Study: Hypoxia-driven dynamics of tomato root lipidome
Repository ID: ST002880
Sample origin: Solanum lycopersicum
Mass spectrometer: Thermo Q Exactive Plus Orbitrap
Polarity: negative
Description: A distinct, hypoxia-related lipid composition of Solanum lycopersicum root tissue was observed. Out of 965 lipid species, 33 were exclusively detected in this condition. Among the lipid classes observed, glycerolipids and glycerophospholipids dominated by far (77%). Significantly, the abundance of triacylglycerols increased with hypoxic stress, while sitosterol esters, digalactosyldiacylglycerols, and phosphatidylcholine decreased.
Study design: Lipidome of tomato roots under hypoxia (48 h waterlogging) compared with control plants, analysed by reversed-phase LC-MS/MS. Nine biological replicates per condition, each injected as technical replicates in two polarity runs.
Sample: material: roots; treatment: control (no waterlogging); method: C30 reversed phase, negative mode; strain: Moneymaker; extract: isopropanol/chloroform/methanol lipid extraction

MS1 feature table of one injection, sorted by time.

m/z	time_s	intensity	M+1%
149.9357	604	4.4e5	3
146.9207	604	2.5e5	-
764.4873	604	1.4e5	51
115.8787	604	7.3e4	-
114.9327	604	2.7e5	-
101.9323	604	2.6e5	-
180.9725	604	6.9e4	-
115.9236	604	6.4e4	-
112.9447	606	1.1e5	-
304.8985	606	7.7e4	-
117.9177	606	3.0e5	-
147.9200	606	9.2e4	-
201.8584	606	6.1e4	-
920.5956	607	1.5e5	68
824.5450	607	1.1e5	42
115.9156	607	6.5e4	-
144.9795	607	6.1e4	-
113.0239	608	8.3e4	-
118.9351	608	7.9e4	-
199.8503	608	2.1e5	-
778.5030	608	6.5e4	48
115.9243	608	6.0e4	-
798.5293	609	3.3e5	52
146.9223	609	9.1e4	-
144.9166	609	6.5e4	-
112.9804	610	1.4e5	-
722.4769	610	1.3e5	55
115.9152	610	7.2e4	-
729.4712	612	8.6e4	52
112.9806	612	1.2e5	-
456.2185	612	7.1e4	-
752.5236	612	6.8e4	52
113.9875	613	4.5e5	-
159.9819	613	5.8e4	-
652.4562	614	1.0e5	48
191.9188	614	5.8e4	-
142.9278	615	5.1e5	3
133.9223	615	3.5e5	-
131.9144	615	3.0e5	-
100.9245	615	3.0e5	-
117.9177	615	2.9e5	-
173.9252	615	2.8e5	-
815.4987	615	2.1e5	48
118.9255	615	1.4e5	-
115.9590	615	6.8e4	-
144.9174	615	6.3e4	-
144.9775	615	5.7e4	-
159.8929	615	5.8e4	-
841.5128	616	1.4e5	57
717.4716	616	6.7e4	-
696.4608	616	5.7e4	55
776.5532	617	1.5e5	52
744.5272	617	1.1e5	-
684.4612	618	1.3e5	42
819.5019	618	1.0e5	56
248.9602	619	9.4e4	-
594.4352	620	1.3e5	48
877.2158	620	1.4e5	-
526.4476	620	9.0e4	50
112.9449	621	8.8e4	-
794.4976	622	1.2e5	48
113.0228	624	1.0e5	-
158.9898	624	5.9e4	-
146.9223	625	1.3e5	-
933.5043	626	6.8e4	60
887.5138	627	3.9e5	53
113.9875	627	2.5e5	-
100.9245	627	9.4e4	-
816.5018	628	9.2e4	38
146.9225	629	1.4e5	-
841.5134	629	1.5e5	50
112.9801	629	7.7e4	-
116.9196	630	2.6e5	-
786.5293	632	3.9e5	47
116.9195	633	2.8e5	-
113.0228	634	1.1e5	-
888.5173	635	2.3e5	-
836.5165	636	1.1e5	62
822.5374	636	8.0e4	22
117.9350	637	2.5e5	-
983.5950	637	4.3e5	57
877.2158	638	2.7e5	73
933.5042	638	2.5e5	60
239.0593	638	6.4e4	-
112.9799	639	1.0e5	-
231.9313	640	1.7e5	-
145.0494	640	1.5e5	-
112.9805	640	1.2e5	-
113.9875	642	4.1e5	-
113.9248	642	2.6e5	-
133.9223	642	2.0e5	-
226.9780	642	1.9e5	-
117.9177	642	1.7e5	-
113.0233	642	1.6e5	-
112.9443	642	8.0e4	15
158.9897	642	8.0e4	-
791.5315	642	7.8e4	-
739.4564	642	7.4e4	41
798.5294	642	6.5e4	62
117.9350	642	3.5e5	-
